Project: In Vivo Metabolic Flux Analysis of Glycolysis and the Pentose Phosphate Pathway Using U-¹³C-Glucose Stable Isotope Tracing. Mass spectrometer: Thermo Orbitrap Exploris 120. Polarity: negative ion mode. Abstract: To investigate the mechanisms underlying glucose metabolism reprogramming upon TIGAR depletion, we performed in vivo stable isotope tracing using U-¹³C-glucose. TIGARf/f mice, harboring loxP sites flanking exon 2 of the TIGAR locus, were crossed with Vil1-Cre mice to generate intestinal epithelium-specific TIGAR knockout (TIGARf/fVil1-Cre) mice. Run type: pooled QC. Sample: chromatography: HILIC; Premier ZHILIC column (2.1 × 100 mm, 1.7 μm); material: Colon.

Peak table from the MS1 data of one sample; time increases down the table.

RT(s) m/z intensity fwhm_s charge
152 372.0584 1.8e5 5 -
152 158.9390 3.9e5 9 -
153 343.0370 5.7e5 17 1
153 119.9470 2.0e5 6 -
154 151.0612 5.4e5 4 -
154 194.9058 4.6e5 6 -
154 379.0038 3.9e5 16 1
154 116.9285 1.1e6 7 -
154 88.0403 5.9e5 2 -
154 168.8362 3.1e5 9 -
154 172.8302 2.8e5 8 -
155 185.0306 1.3e5 2 -
155 300.0940 1.3e5 2 -
155 170.8332 4.9e5 8 -
155 165.8373 2.7e5 5 -
155 313.0266 2.5e5 2 1
155 174.8287 1.3e5 7 -
156 146.9660 6.9e5 7 -
156 163.8403 3.1e5 5 -
156 120.0315 4.3e5 4 -
156 318.0286 3.8e5 3 -
156 403.0572 2.6e5 3 -
156 146.0823 2.4e5 3 -
156 330.1045 2.2e5 2 -
156 330.1170 1.7e5 3 -
156 129.0044 1.6e5 7 -
156 144.8664 1.5e5 5 -
156 343.0496 1.4e5 8 -
156 146.9702 1.4e5 4 -
156 146.9831 1.4e5 6 -
156 305.0726 1.3e5 3 -
157 200.0611 4.4e5 3 -
157 403.0717 3.7e5 3 -
157 174.0019 3.6e5 8 -
157 114.0245 3.2e5 3 -
157 373.0477 3.1e5 3 -
157 100.9336 2.9e5 3 -
157 249.0788 2.8e5 3 -
157 264.0211 2.4e5 4 -
157 130.0510 2.4e5 3 -
